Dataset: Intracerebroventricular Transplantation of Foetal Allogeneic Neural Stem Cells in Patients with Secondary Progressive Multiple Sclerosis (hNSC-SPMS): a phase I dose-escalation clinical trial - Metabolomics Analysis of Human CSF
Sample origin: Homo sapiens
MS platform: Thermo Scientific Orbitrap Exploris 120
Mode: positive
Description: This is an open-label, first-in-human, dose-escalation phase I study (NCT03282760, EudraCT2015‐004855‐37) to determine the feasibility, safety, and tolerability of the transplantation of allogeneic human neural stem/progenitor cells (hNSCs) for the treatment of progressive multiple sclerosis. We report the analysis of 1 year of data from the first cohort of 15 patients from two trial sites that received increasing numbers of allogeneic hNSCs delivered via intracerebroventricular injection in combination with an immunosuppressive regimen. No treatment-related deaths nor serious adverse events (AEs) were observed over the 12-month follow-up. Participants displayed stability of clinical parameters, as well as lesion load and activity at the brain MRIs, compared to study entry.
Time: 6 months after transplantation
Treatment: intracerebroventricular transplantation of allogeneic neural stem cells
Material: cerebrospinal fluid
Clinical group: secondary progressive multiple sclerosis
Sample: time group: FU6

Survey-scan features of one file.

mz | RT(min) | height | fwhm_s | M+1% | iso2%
540.898 | 0.62 | 4.7e5 | 1 | - | -
250.950 | 0.62 | 4.0e5 | 1 | - | -
270.958 | 0.62 | 2.7e5 | 1 | - | -
358.930 | 0.62 | 2.3e5 | 1 | - | -
676.873 | 0.62 | 2.1e5 | 1 | - | -
494.905 | 0.62 | 1.9e5 | 1 | - | -
609.887 | 0.62 | 1.8e5 | 1 | - | -
290.943 | 0.62 | 1.7e5 | 1 | - | -
428.915 | 0.62 | 9.3e4 | 1 | - | -
160.181 | 0.62 | 8.7e4 | 2 | - | -
177.996 | 0.63 | 2.9e5 | 2 | - | -
727.864 | 0.63 | 2.8e5 | 2 | 75 | -
426.917 | 0.63 | 2.5e5 | 2 | - | -
795.852 | 0.63 | 2.4e5 | 2 | 75 | -
863.839 | 0.63 | 2.0e5 | 2 | 76 | -
874.336 | 0.63 | 1.9e5 | 1 | - | -
806.847 | 0.63 | 1.7e5 | 1 | - | -
738.861 | 0.63 | 1.6e5 | 1 | - | -
562.892 | 0.63 | 1.3e5 | 1 | - | -
630.880 | 0.63 | 1.1e5 | 1 | - | -
942.823 | 0.63 | 1.1e5 | 1 | - | -
441.032 | 0.63 | 7.2e4 | 1 | - | -
782.850 | 0.63 | 7.3e5 | 1 | 57 | -
714.863 | 0.63 | 6.2e5 | 2 | 48 | -
205.958 | 0.63 | 4.5e5 | 2 | - | -
749.358 | 0.63 | 3.8e5 | 2 | - | -
918.825 | 0.63 | 3.7e5 | 1 | 58 | -
646.875 | 0.63 | 3.0e5 | 1 | 42 | -
885.333 | 0.63 | 2.7e5 | 1 | - | -
288.918 | 0.63 | 1.7e5 | 1 | - | -
908.330 | 0.63 | 1.2e5 | 1 | - | -
850.838 | 0.64 | 5.3e5 | 1 | 64 | -
953.320 | 0.64 | 1.8e5 | 1 | - | -
761.357 | 0.64 | 1.6e5 | 1 | - | -
650.933 | 0.64 | 9.9e4 | 1 | - | -
873.334 | 0.64 | 7.8e5 | 1 | - | -
726.362 | 0.64 | 7.7e5 | 2 | 133 | -
161.128 | 0.64 | 7.0e5 | 3 | - | -
828.343 | 0.64 | 7.0e5 | 1 | 26 | -
896.330 | 0.64 | 6.4e5 | 1 | - | -
658.374 | 0.64 | 6.3e5 | 1 | - | -
767.841 | 0.64 | 4.4e5 | 1 | - | -
801.835 | 0.64 | 4.4e5 | 1 | - | -
699.854 | 0.64 | 4.4e5 | 1 | 35 | -
964.318 | 0.64 | 4.2e5 | 1 | 63 | -
288.922 | 0.64 | 4.1e5 | 1 | - | -
327.052 | 0.64 | 4.0e5 | 2 | - | -
169.095 | 0.64 | 3.8e5 | 2 | - | -
733.848 | 0.64 | 3.4e5 | 1 | - | -
817.345 | 0.64 | 3.3e5 | 1 | 35 | -
298.187 | 0.64 | 3.1e5 | 2 | - | -
589.885 | 0.64 | 3.0e5 | 1 | - | -
628.858 | 0.64 | 2.8e5 | 1 | - | -
220.934 | 0.64 | 2.4e5 | 2 | - | -
764.832 | 0.64 | 2.3e5 | 1 | - | -
531.014 | 0.64 | 2.2e5 | 2 | - | -
492.883 | 0.64 | 2.2e5 | 1 | - | -
395.039 | 0.64 | 2.1e5 | 1 | - | -
631.866 | 0.64 | 2.0e5 | 1 | - | -
424.895 | 0.64 | 1.9e5 | 2 | - | -
708.170 | 0.64 | 1.8e5 | 4 | 61 | -
178.059 | 0.64 | 1.7e5 | 3 | - | -
259.064 | 0.64 | 1.7e5 | 2 | - | -
383.204 | 0.64 | 1.6e5 | 4 | - | -
337.075 | 0.64 | 1.6e5 | 3 | - | -
575.106 | 0.64 | 1.2e5 | 4 | - | -
900.806 | 0.64 | 1.2e5 | 1 | - | -
863.337 | 0.64 | 1.0e5 | 1 | - | -
892.819 | 0.64 | 9.9e4 | 1 | - | -
649.125 | 0.64 | 9.5e4 | 2 | - | -
152.947 | 0.64 | 7.7e4 | 2 | - | -
642.863 | 0.65 | 7.3e5 | 1 | - | -
812.831 | 0.65 | 7.2e5 | 1 | - | -
676.857 | 0.65 | 7.0e5 | 1 | - | -
582.863 | 0.65 | 6.9e5 | 1 | - | -
310.913 | 0.65 | 6.8e5 | 1 | - | -
835.828 | 0.65 | 6.3e5 | 1 | - | -
718.838 | 0.65 | 6.2e5 | 1 | - | -
846.825 | 0.65 | 6.1e5 | 1 | - | -
941.321 | 0.65 | 5.9e5 | 1 | 30 | -
601.384 | 0.65 | 5.6e5 | 1 | - | -
786.825 | 0.65 | 5.0e5 | 1 | - | -
293.209 | 0.65 | 4.8e5 | 4 | - | -
914.813 | 0.65 | 4.6e5 | 1 | - | -
365.193 | 0.65 | 3.8e5 | 4 | - | -
411.094 | 0.65 | 3.7e5 | 4 | - | -
903.816 | 0.65 | 3.4e5 | 1 | - | -
948.807 | 0.65 | 3.2e5 | 1 | - | -
854.812 | 0.65 | 3.0e5 | 1 | - | -
381.298 | 0.65 | 2.8e5 | 4 | - | -
869.822 | 0.65 | 2.7e5 | 1 | - | -
441.189 | 0.65 | 2.5e5 | 4 | - | -
745.346 | 0.65 | 2.4e5 | 1 | - | -
356.908 | 0.65 | 2.2e5 | 2 | - | -
665.860 | 0.65 | 2.0e5 | 1 | - | -
203.223 | 0.65 | 2.0e5 | 4 | - | -
790.837 | 0.65 | 1.5e5 | 1 | - | -
166.047 | 0.65 | 1.4e5 | 3 | - | -
567.390 | 0.65 | 1.2e5 | 1 | - | -
156.042 | 0.65 | 1.2e5 | 2 | - | -
474.940 | 0.65 | 1.2e5 | 1 | - | -
193.131 | 0.65 | 1.2e5 | 3 | - | -
263.056 | 0.65 | 1.2e5 | 3 | - | -
802.336 | 0.65 | 1.1e5 | 1 | - | -
277.214 | 0.65 | 1.1e5 | 3 | - | -
270.978 | 0.65 | 7.2e5 | 2 | - | -
174.938 | 0.65 | 3.6e5 | 1 | - | -
244.924 | 0.65 | 2.6e5 | 1 | - | -
707.169 | 0.65 | 2.4e5 | 4 | - | -
106.951 | 0.65 | 2.3e5 | 2 | - | -
493.202 | 0.65 | 1.7e5 | 2 | - | -
205.155 | 0.66 | 7.2e5 | 2 | - | -
234.894 | 0.66 | 5.4e5 | 1 | - | -
183.110 | 0.66 | 4.7e5 | 2 | - | -
205.092 | 0.66 | 4.0e5 | 1 | - | -
200.041 | 0.66 | 3.4e5 | 2 | - | -
321.240 | 0.66 | 2.5e5 | 4 | - | -
287.070 | 0.66 | 2.1e5 | 1 | - | -
209.078 | 0.66 | 1.5e5 | 4 | - | -
319.224 | 0.66 | 1.4e5 | 4 | - | -
106.027 | 0.66 | 1.3e5 | 2 | - | -
501.087 | 0.66 | 1.0e5 | 2 | - | -
588.726 | 0.66 | 7.7e5 | 1 | - | -
714.672 | 0.66 | 5.5e5 | 1 | - | -
150.932 | 0.66 | 5.0e5 | 2 | - | -
350.811 | 0.66 | 3.5e5 | 1 | - | -
290.855 | 0.66 | 2.7e5 | 1 | 56 | -
512.707 | 0.66 | 6.8e5 | 1 | - | -
694.615 | 0.66 | 6.7e5 | 1 | - | -
454.748 | 0.66 | 6.4e5 | 1 | - | -
752.574 | 0.66 | 5.6e5 | 1 | - | -
696.612 | 0.66 | 5.0e5 | 1 | - | -
750.577 | 0.66 | 4.6e5 | 1 | - | -
754.571 | 0.66 | 4.2e5 | 1 | - | -
466.728 | 0.66 | 3.9e5 | 1 | - | -
690.621 | 0.66 | 2.8e5 | 1 | - | -
808.535 | 0.66 | 2.7e5 | 1 | - | -
526.684 | 0.66 | 2.6e5 | 1 | - | -
468.725 | 0.66 | 2.5e5 | 1 | - | -
464.731 | 0.66 | 2.5e5 | 1 | - | -
756.568 | 0.66 | 2.1e5 | 1 | - | -
870.488 | 0.66 | 1.9e5 | 1 | - | -
684.586 | 0.67 | 7.9e5 | 1 | - | -
98.919 | 0.67 | 7.0e5 | 2 | - | -
686.583 | 0.67 | 6.6e5 | 1 | - | -
564.675 | 0.67 | 6.5e5 | 1 | - | -
628.624 | 0.67 | 6.2e5 | 1 | - | -
672.560 | 0.67 | 6.1e5 | 1 | - | -
682.589 | 0.67 | 5.9e5 | 1 | - | -
744.542 | 0.67 | 5.6e5 | 1 | - | -
802.500 | 0.67 | 5.2e5 | 1 | - | -
328.802 | 0.67 | 4.8e5 | 1 | - | -
678.551 | 0.67 | 4.6e5 | 1 | - | -
514.658 | 0.67 | 4.4e5 | 1 | - | -
142.901 | 0.67 | 4.4e5 | 2 | - | -
612.605 | 0.67 | 4.0e5 | 1 | - | -
280.826 | 0.67 | 4.0e5 | 1 | - | -
622.634 | 0.67 | 3.9e5 | 1 | - | -
746.539 | 0.67 | 3.2e5 | 1 | - | -
524.687 | 0.67 | 3.0e5 | 1 | - | -
688.580 | 0.67 | 2.9e5 | 1 | - | -
630.622 | 0.67 | 2.6e5 | 1 | - | -
584.643 | 0.67 | 2.5e5 | 1 | - | -
642.602 | 0.67 | 2.0e5 | 1 | - | -
270.844 | 0.67 | 1.9e5 | 1 | - | -
388.758 | 0.67 | 1.9e5 | 1 | - | -
680.592 | 0.67 | 1.7e5 | 1 | - | -
467.102 | 0.67 | 1.2e5 | 4 | - | -
872.483 | 0.67 | 1.1e5 | 2 | - | -
554.646 | 0.67 | 7.8e5 | 1 | - | -
390.709 | 0.67 | 7.7e5 | 2 | - | -
446.671 | 0.67 | 7.7e5 | 2 | - | -
666.526 | 0.67 | 7.6e5 | 1 | - | -
792.472 | 0.67 | 7.3e5 | 1 | - | -
552.605 | 0.67 | 7.2e5 | 2 | - | -
732.516 | 0.67 | 7.1e5 | 1 | - | -
330.753 | 0.67 | 7.0e5 | 1 | - | -
734.513 | 0.67 | 7.0e5 | 1 | - | -
270.798 | 0.67 | 6.9e5 | 2 | - | -
224.865 | 0.67 | 6.9e5 | 2 | - | -
456.699 | 0.67 | 6.8e5 | 1 | - | -
790.475 | 0.67 | 6.7e5 | 1 | - | -
448.668 | 0.67 | 6.7e5 | 2 | - | -
742.545 | 0.67 | 6.5e5 | 1 | - | -
794.468 | 0.67 | 6.0e5 | 1 | - | -
610.564 | 0.67 | 5.9e5 | 2 | - | -
506.626 | 0.67 | 5.9e5 | 2 | - | -
332.750 | 0.67 | 5.6e5 | 1 | - | -
400.738 | 0.67 | 5.5e5 | 1 | - | -
562.634 | 0.67 | 5.3e5 | 1 | - | -
516.655 | 0.67 | 5.2e5 | 1 | - | -
458.697 | 0.67 | 5.2e5 | 1 | - | -
340.782 | 0.67 | 5.2e5 | 1 | - | -
800.503 | 0.67 | 5.1e5 | 1 | - | -
662.531 | 0.67 | 5.1e5 | 1 | - | -
338.785 | 0.67 | 5.0e5 | 1 | - | -
574.614 | 0.67 | 5.0e5 | 1 | - | -
282.824 | 0.67 | 4.9e5 | 1 | - | -
504.675 | 0.67 | 4.9e5 | 1 | - | -
396.744 | 0.67 | 4.8e5 | 1 | - | -
328.756 | 0.67 | 4.7e5 | 1 | - | -
620.593 | 0.67 | 4.7e5 | 1 | - | -
722.487 | 0.67 | 4.7e5 | 1 | - | -
668.523 | 0.67 | 4.5e5 | 1 | - | -
736.510 | 0.67 | 4.5e5 | 1 | - | -
504.629 | 0.67 | 4.4e5 | 2 | - | -
450.665 | 0.67 | 4.3e5 | 2 | - | -
564.585 | 0.67 | 4.2e5 | 2 | - | -
544.617 | 0.67 | 4.2e5 | 2 | - | -
724.484 | 0.67 | 3.8e5 | 2 | - | -
446.717 | 0.67 | 3.7e5 | 1 | - | -
508.623 | 0.67 | 3.4e5 | 2 | - | -
454.702 | 0.67 | 3.4e5 | 1 | - | -
212.839 | 0.67 | 3.3e5 | 2 | - | -
788.477 | 0.67 | 3.3e5 | 1 | - | -
214.836 | 0.67 | 3.3e5 | 2 | - | -
562.588 | 0.67 | 3.2e5 | 2 | - | -
444.674 | 0.67 | 3.1e5 | 2 | - | -
796.466 | 0.67 | 3.1e5 | 1 | - | -
726.481 | 0.67 | 2.9e5 | 1 | - | -
624.541 | 0.67 | 2.8e5 | 1 | - | -
612.561 | 0.67 | 2.8e5 | 2 | - | -
512.661 | 0.67 | 2.8e5 | 1 | - | -
320.770 | 0.67 | 2.7e5 | 2 | - | -
806.449 | 0.67 | 2.6e5 | 1 | - | -
602.576 | 0.67 | 2.5e5 | 2 | - | -
622.544 | 0.67 | 2.5e5 | 2 | - | -
720.490 | 0.67 | 2.5e5 | 1 | - | -
910.386 | 0.67 | 2.3e5 | 1 | - | -
620.547 | 0.67 | 2.1e5 | 1 | - | -
808.446 | 0.67 | 2.1e5 | 1 | - | -
374.945 | 0.67 | 2.0e5 | 1 | - | -
496.644 | 0.67 | 1.9e5 | 1 | - | -
554.602 | 0.67 | 1.8e5 | 2 | - | -
626.538 | 0.67 | 1.6e5 | 1 | - | -
528.681 | 0.67 | 1.3e5 | 1 | - | -
98.920 | 0.67 | 9.2e4 | 1 | - | -
502.875 | 0.68 | 7.6e5 | 1 | - | -
366.913 | 0.68 | 7.0e5 | 2 | - | -
424.872 | 0.68 | 5.5e5 | 2 | - | -
386.715 | 0.68 | 5.2e5 | 2 | - | -
274.792 | 0.68 | 4.9e5 | 2 | - | -
378.729 | 0.68 | 4.9e5 | 2 | - | -
422.875 | 0.68 | 4.8e5 | 2 | - | -
250.996 | 0.68 | 4.5e5 | 2 | - | -
540.789 | 0.68 | 4.5e5 | 2 | - | -
316.986 | 0.68 | 4.2e5 | 2 | - | -
506.868 | 0.68 | 4.0e5 | 1 | - | -
620.789 | 0.68 | 3.2e5 | 1 | - | -
566.582 | 0.68 | 3.2e5 | 1 | - | -
600.745 | 0.68 | 3.1e5 | 2 | - | -
542.786 | 0.68 | 3.0e5 | 2 | - | -
598.748 | 0.68 | 2.9e5 | 1 | - | -
426.869 | 0.68 | 2.7e5 | 2 | - | -
368.910 | 0.68 | 2.7e5 | 2 | - | -
259.028 | 0.68 | 2.4e5 | 1 | - | -
170.970 | 0.68 | 2.0e5 | 2 | - | -
544.783 | 0.68 | 1.5e5 | 2 | - | -
164.029 | 0.68 | 7.7e5 | 1 | - | -
844.591 | 0.68 | 7.6e5 | 1 | - | -
786.633 | 0.68 | 7.3e5 | 1 | - | -
152.032 | 0.68 | 6.8e5 | 1 | - | -
672.713 | 0.68 | 6.7e5 | 1 | - | -
846.588 | 0.68 | 6.6e5 | 1 | - | -
328.998 | 0.68 | 6.5e5 | 1 | - | -
308.955 | 0.68 | 6.3e5 | 2 | - | -
614.754 | 0.68 | 6.1e5 | 1 | - | -
778.448 | 0.68 | 5.9e5 | 1 | - | -
482.830 | 0.68 | 5.7e5 | 2 | - | -
786.437 | 0.68 | 5.5e5 | 2 | - | -
730.672 | 0.68 | 5.3e5 | 1 | - | -
185.042 | 0.68 | 5.3e5 | 2 | - | -
788.630 | 0.68 | 5.3e5 | 1 | - | -
848.585 | 0.68 | 4.7e5 | 1 | - | -
726.677 | 0.68 | 4.6e5 | 1 | - | -
842.594 | 0.68 | 4.6e5 | 1 | - | -
484.827 | 0.68 | 4.1e5 | 2 | - | -
784.637 | 0.68 | 4.1e5 | 1 | - | -
902.550 | 0.68 | 3.9e5 | 1 | - | -
480.833 | 0.68 | 3.6e5 | 2 | - | -
510.817 | 0.68 | 3.4e5 | 1 | - | -
904.547 | 0.68 | 3.2e5 | 1 | - | -
800.414 | 0.68 | 3.1e5 | 1 | - | -
798.417 | 0.68 | 3.0e5 | 2 | - | -
674.710 | 0.68 | 3.0e5 | 1 | - | -
658.705 | 0.68 | 2.7e5 | 2 | - | -
796.419 | 0.68 | 2.6e5 | 1 | - | -
512.814 | 0.68 | 2.5e5 | 1 | - | -
538.792 | 0.68 | 2.4e5 | 2 | - | -
788.434 | 0.68 | 2.4e5 | 1 | - | -
656.707 | 0.68 | 2.1e5 | 2 | - | -
660.701 | 0.68 | 1.8e5 | 1 | - | -
337.905 | 0.68 | 1.7e5 | 1 | - | -
339.902 | 0.68 | 1.7e5 | 1 | - | -
794.422 | 0.68 | 1.7e5 | 1 | - | -
602.742 | 0.68 | 1.6e5 | 1 | - | -
898.359 | 0.68 | 1.5e5 | 1 | - | -
956.318 | 0.68 | 1.3e5 | 1 | - | -
840.401 | 0.68 | 1.1e5 | 1 | - | -
550.804 | 0.69 | 6.2e5 | 1 | - | -
728.674 | 0.69 | 5.9e5 | 1 | - | -
332.095 | 0.69 | 5.9e5 | 2 | - | -
608.763 | 0.69 | 5.6e5 | 1 | - | -
231.145 | 0.69 | 5.3e5 | 1 | - | -
436.884 | 0.69 | 4.6e5 | 1 | - | -
90.055 | 0.69 | 4.6e5 | 4 | - | -
501.030 | 0.69 | 4.4e5 | 1 | - | -
556.795 | 0.69 | 4.3e5 | 1 | - | -
666.722 | 0.69 | 4.3e5 | 1 | - | -
434.887 | 0.69 | 4.1e5 | 1 | - | -
145.047 | 0.69 | 3.5e5 | 1 | - | -
211.019 | 0.69 | 3.5e5 | 1 | - | -
233.063 | 0.69 | 3.3e5 | 2 | - | -
354.077 | 0.69 | 2.7e5 | 2 | - | -
790.627 | 0.69 | 2.3e5 | 1 | - | -
499.033 | 0.69 | 6.0e5 | 1 | - | -
152.022 | 0.69 | 4.8e5 | 2 | - | -
129.066 | 0.69 | 3.8e5 | 1 | - | -
87.044 | 0.69 | 2.4e5 | 2 | - | -
335.095 | 0.69 | 2.3e5 | 1 | - | -
117.055 | 0.69 | 2.2e5 | 2 | - | -
105.055 | 0.69 | 1.3e5 | 2 | - | -
318.127 | 0.69 | 1.1e5 | 2 | - | -
83.022 | 0.70 | 5.4e5 | 1 | - | -
133.074 | 0.70 | 3.5e5 | 1 | - | -
245.136 | 0.70 | 3.3e5 | 1 | - | -
249.156 | 0.70 | 3.1e5 | 1 | - | -
310.113 | 0.70 | 2.0e5 | 3 | - | -
170.033 | 0.70 | 1.8e5 | 2 | - | -
505.152 | 0.70 | 1.2e5 | 2 | - | -
146.118 | 0.70 | 4.7e5 | 1 | - | -
131.118 | 0.70 | 4.3e5 | 1 | - | -
159.063 | 0.70 | 2.4e5 | 1 | - | -
129.054 | 0.70 | 1.9e5 | 1 | - | -
349.061 | 0.70 | 1.2e5 | 2 | - | -
294.957 | 0.70 | 1.2e5 | 2 | - | -
261.144 | 0.71 | 7.6e5 | 1 | - | -
176.128 | 0.71 | 7.2e5 | 1 | - | -
247.092 | 0.71 | 6.5e5 | 2 | - | -
244.079 | 0.71 | 6.5e5 | 2 | - | -
257.074 | 0.71 | 6.4e5 | 1 | - | -
137.046 | 0.71 | 6.1e5 | 1 | - | -
165.055 | 0.71 | 6.0e5 | 1 | - | -
245.077 | 0.71 | 5.9e5 | 1 | - | -
247.129 | 0.71 | 5.7e5 | 1 | - | -
144.102 | 0.71 | 5.4e5 | 1 | - | -
233.113 | 0.71 | 5.3e5 | 1 | - | -
188.128 | 0.71 | 5.2e5 | 1 | - | -
290.160 | 0.71 | 5.2e5 | 1 | - | -
217.155 | 0.71 | 5.2e5 | 1 | - | -
148.060 | 0.71 | 5.1e5 | 1 | - | -
291.070 | 0.71 | 4.9e5 | 1 | - | -
229.032 | 0.71 | 4.9e5 | 1 | - | -
274.092 | 0.71 | 4.7e5 | 1 | - | -
189.073 | 0.71 | 4.5e5 | 1 | - | -
283.140 | 0.71 | 4.4e5 | 1 | - | -
152.071 | 0.71 | 4.4e5 | 1 | - | -
148.982 | 0.71 | 4.4e5 | 1 | - | -
246.108 | 0.71 | 3.6e5 | 1 | - | -
246.091 | 0.71 | 3.6e5 | 1 | - | -
148.097 | 0.71 | 3.5e5 | 1 | - | -
357.152 | 0.71 | 3.2e5 | 1 | - | -
217.129 | 0.71 | 3.2e5 | 1 | - | -
174.014 | 0.71 | 3.0e5 | 1 | - | -
186.112 | 0.71 | 3.0e5 | 1 | - | -
158.118 | 0.71 | 3.0e5 | 1 | - | -
153.041 | 0.71 | 2.9e5 | 1 | - | -
111.055 | 0.71 | 2.9e5 | 1 | - | -
174.112 | 0.71 | 2.9e5 | 1 | - | -
212.999 | 0.71 | 2.9e5 | 1 | - | -
269.074 | 0.71 | 2.7e5 | 1 | - | -
184.058 | 0.71 | 2.7e5 | 1 | - | -
154.969 | 0.71 | 2.7e5 | 1 | - | -
221.045 | 0.71 | 2.6e5 | 1 | - | -
102.128 | 0.71 | 2.6e5 | 2 | - | -
143.082 | 0.71 | 2.5e5 | 1 | - | -
152.047 | 0.71 | 2.5e5 | 1 | - | -
153.066 | 0.71 | 2.3e5 | 1 | - | -
150.998 | 0.71 | 2.1e5 | 1 | - | -
133.050 | 0.71 | 2.1e5 | 1 | - | -
172.133 | 0.71 | 2.0e5 | 1 | - | -
190.071 | 0.71 | 2.0e5 | 2 | - | -
206.012 | 0.71 | 1.8e5 | 1 | - | -
176.103 | 0.71 | 1.8e5 | 2 | - | -
455.017 | 0.71 | 1.7e5 | 1 | - | -
251.014 | 0.71 | 1.7e5 | 1 | - | -
273.048 | 0.71 | 1.7e5 | 1 | - | -
186.076 | 0.71 | 1.4e5 | 2 | - | -
272.955 | 0.71 | 1.4e5 | 1 | - | -
159.113 | 0.71 | 1.3e5 | 2 | - | -
220.069 | 0.71 | 1.3e5 | 1 | - | -
292.102 | 0.71 | 1.2e5 | 2 | - | -
158.154 | 0.71 | 1.2e5 | 1 | - | -
125.071 | 0.71 | 1.1e5 | 1 | - | -
96.045 | 0.71 | 7.6e5 | 1 | - | -
271.227 | 0.71 | 4.2e5 | 83 | - | -
272.020 | 0.71 | 3.7e5 | 1 | - | -
242.982 | 0.71 | 3.5e5 | 1 | - | -
148.043 | 0.71 | 3.1e5 | 1 | - | -
326.968 | 0.71 | 2.8e5 | 1 | - | -
